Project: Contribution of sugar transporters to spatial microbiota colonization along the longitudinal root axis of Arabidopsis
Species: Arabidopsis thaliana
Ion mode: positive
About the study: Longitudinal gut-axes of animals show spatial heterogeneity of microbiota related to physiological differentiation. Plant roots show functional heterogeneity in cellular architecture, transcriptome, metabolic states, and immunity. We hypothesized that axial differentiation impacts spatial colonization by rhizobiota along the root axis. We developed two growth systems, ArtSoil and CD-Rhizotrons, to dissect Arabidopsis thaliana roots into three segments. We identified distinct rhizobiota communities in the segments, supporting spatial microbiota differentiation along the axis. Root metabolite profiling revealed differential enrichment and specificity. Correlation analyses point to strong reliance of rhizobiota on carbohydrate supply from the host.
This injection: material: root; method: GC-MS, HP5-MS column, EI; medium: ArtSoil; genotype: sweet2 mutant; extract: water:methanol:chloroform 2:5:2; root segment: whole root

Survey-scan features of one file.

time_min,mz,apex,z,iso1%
7.56,163.0,1.7e4,1,16
7.56,133.0,1.5e4,-,-
7.67,73.1,2.3e5,1,10
7.67,89.0,3.8e4,1,13
7.67,132.1,3.0e5,1,13
7.68,211.0,2.5e4,1,15
7.73,71.1,1.2e5,-,-
7.73,85.1,8.0e4,1,9
7.73,70.1,2.7e4,-,-
7.73,170.2,2.0e4,1,14
7.73,84.1,1.9e4,-,-
7.73,98.1,1.8e4,-,-
7.73,99.1,1.8e4,-,-
7.73,113.1,1.4e4,-,-
7.89,71.1,1.4e4,-,-
7.92,228.1,2.5e5,1,13
7.92,73.1,2.0e5,1,9
7.92,184.0,1.3e5,1,11
7.92,110.0,6.9e4,1,4
7.92,136.0,1.8e4,1,6
7.96,281.0,1.8e4,1,29
7.99,218.1,3.2e4,1,24
7.99,144.1,1.4e5,1,14
8.16,281.0,6.2e4,1,26
8.16,369.1,2.0e4,1,36
8.17,146.1,1.4e4,-,-
8.17,189.1,8.3e4,1,18
8.17,171.1,8.2e4,1,17
8.17,99.0,1.6e4,-,-
8.27,180.1,2.5e4,1,21
8.27,117.1,4.5e4,-,-
8.27,116.0,2.0e4,-,-
8.28,131.1,6.2e4,1,12
8.32,179.0,5.0e4,-,-
8.32,135.0,2.7e4,1,18
8.32,105.0,2.6e4,-,-
8.42,91.1,2.1e4,1,10
8.42,80.0,1.5e4,-,-
8.42,65.1,1.5e4,-,-
8.42,175.1,4.9e5,1,15
8.42,190.2,8.9e4,1,17
8.45,85.1,2.5e4,-,-
8.45,71.1,1.9e4,-,-
8.46,201.1,3.2e4,1,18
8.46,117.0,2.0e4,-,-
8.50,131.0,3.0e4,-,-
8.52,84.1,2.2e4,-,-
8.57,174.1,4.4e5,1,19
8.57,100.0,4.7e4,1,14
8.57,86.0,3.8e4,1,14
8.57,133.0,1.9e4,-,-
8.57,262.1,1.4e4,1,30
8.62,158.1,7.4e4,1,14
8.64,71.1,4.3e4,-,-
8.64,85.1,3.5e4,-,-
8.65,218.1,3.3e4,-,-
8.65,204.1,1.5e4,-,-
8.65,117.0,7.6e4,1,17
8.65,103.0,6.6e4,-,-
8.65,87.0,1.6e4,-,-
8.65,299.1,8.4e6,-,-
8.65,73.1,1.5e6,1,9
8.65,147.1,5.0e5,1,16
8.65,133.0,4.3e5,-,-
8.65,205.1,1.9e5,1,23
8.65,131.0,1.2e5,-,-
8.65,134.0,8.6e4,-,-
8.65,119.0,5.9e4,-,-
8.65,181.0,5.7e4,1,14
8.65,177.0,4.9e4,-,-
8.65,253.0,3.9e4,1,22
8.65,121.0,3.9e4,1,11
8.65,132.1,2.4e4,-,-
8.65,163.0,2.3e4,-,-
8.65,197.0,1.7e4,1,16
8.65,61.0,1.5e4,1,10
8.65,178.0,1.5e4,-,-
8.66,300.1,3.2e6,-,-
8.66,314.1,2.5e6,1,26
8.66,301.1,1.8e6,1,18
8.66,283.0,7.3e5,1,24
8.66,207.0,5.9e5,1,21
8.66,193.0,4.1e5,1,20
8.66,191.0,3.3e5,1,21
8.66,211.0,2.9e5,1,15
8.66,225.0,2.8e5,1,18
8.66,135.0,1.5e5,1,13
8.66,189.0,1.0e5,1,23
8.66,269.0,9.3e4,1,22
8.66,227.0,8.7e4,1,16
8.66,151.0,8.6e4,1,11
8.66,221.1,8.2e4,1,22
8.66,115.0,6.2e4,-,-
8.66,179.0,4.8e4,1,23
8.66,165.0,4.0e4,1,18
8.66,267.0,3.6e4,1,26
8.66,255.0,3.0e4,1,21
8.66,105.0,2.8e4,-,-
8.66,166.9,2.1e4,1,16
8.75,181.0,1.9e4,1,10
8.79,183.0,1.5e4,-,-
8.83,180.0,2.6e4,1,16
8.83,136.0,1.4e4,1,13
8.86,158.1,5.1e4,1,15
8.89,102.1,1.5e4,-,-
8.91,142.1,2.4e4,-,-
9.02,174.1,6.1e4,1,19
9.03,247.1,3.4e4,-,-
9.09,341.0,2.5e4,1,38
9.14,71.1,2.0e4,-,-
9.14,85.1,1.6e4,-,-
9.37,245.0,2.0e4,1,23
9.51,215.1,4.6e4,1,16
9.51,131.1,2.8e4,-,-
9.51,145.1,3.9e5,1,10
9.51,115.1,3.7e5,1,9
9.51,97.1,3.4e5,1,9
9.51,127.1,2.0e5,-,-
9.51,129.1,1.5e5,-,-
9.51,69.1,1.1e5,-,-
9.51,111.1,7.9e4,1,12
9.51,128.1,7.4e4,-,-
9.51,109.1,7.0e4,-,-
9.51,72.1,5.0e4,-,-
9.51,71.1,4.6e4,-,-
9.51,83.1,3.2e4,-,-
9.51,87.1,3.1e4,1,10
9.51,201.2,2.5e4,1,14
9.51,85.1,2.5e4,-,-
9.51,113.1,2.5e4,-,-
9.51,114.1,2.4e4,-,-
9.51,84.1,2.3e4,-,-
9.51,110.1,1.7e4,-,-
9.51,96.2,1.6e4,-,-
9.51,70.1,1.5e4,-,-
9.51,95.1,1.4e4,-,-
9.60,133.0,1.6e4,-,-
9.60,204.1,4.3e5,1,20
9.60,218.1,2.5e5,1,20
9.60,73.1,1.6e5,1,10
9.60,100.0,4.7e4,-,-
9.60,188.1,4.0e4,-,-
9.60,278.1,2.9e4,1,28
9.60,306.1,1.9e4,1,32
9.60,189.1,1.7e4,-,-
9.60,116.0,1.6e4,-,-
9.64,156.1,3.8e4,1,17
9.72,141.1,2.1e4,1,14
9.82,117.0,1.5e4,-,-
9.83,201.1,2.5e4,1,21
9.90,73.1,1.4e5,1,11
9.90,117.1,8.9e4,1,13
9.90,292.1,4.0e4,-,-
9.90,101.1,3.7e4,-,-
9.90,100.0,1.9e4,-,-
9.90,293.1,1.6e4,1,33
9.90,203.1,1.5e4,-,-
9.90,218.1,1.7e5,-,-
9.90,219.1,1.5e5,1,25
9.90,291.1,6.7e4,-,-
9.90,128.1,2.3e4,-,-
9.90,129.0,1.9e4,-,-
9.90,202.1,1.4e4,-,-
9.91,71.1,8.6e4,-,-
9.91,85.1,6.6e4,1,11
9.91,99.1,2.1e4,-,-
9.91,70.1,1.7e4,-,-
9.99,221.1,2.6e4,1,25
10.04,201.1,2.9e4,1,20
10.22,160.1,2.1e4,1,13
10.39,218.1,2.8e4,1,21
10.46,243.1,1.6e4,1,22
10.78,155.1,1.6e4,1,16
10.79,211.0,2.8e4,1,15
10.89,281.0,2.5e4,1,29
10.92,73.1,1.7e5,1,9
10.92,189.1,3.2e4,-,-
10.92,191.1,2.3e4,1,24
10.93,233.1,8.1e4,1,20
10.93,245.1,4.3e4,1,21
10.93,190.1,2.7e4,-,-
10.93,133.0,2.7e4,-,-
10.93,175.0,1.9e4,1,19
10.93,335.1,1.7e4,1,30
10.93,307.1,1.5e4,1,29
11.02,174.1,1.5e4,-,-
11.03,117.1,3.1e4,1,16
11.03,116.1,2.0e4,-,-
11.11,129.0,1.5e4,-,-
11.11,159.1,1.5e5,1,16
11.11,73.1,9.9e4,1,11
11.11,83.1,8.4e4,1,7
11.11,155.1,8.1e4,1,12
11.11,97.1,7.5e4,1,9
11.11,75.0,6.4e4,-,-
11.11,216.1,5.7e4,1,23
11.11,245.1,4.8e4,1,23
11.11,215.1,4.6e4,-,-
11.11,143.0,4.5e4,1,15
11.11,69.0,3.7e4,-,-
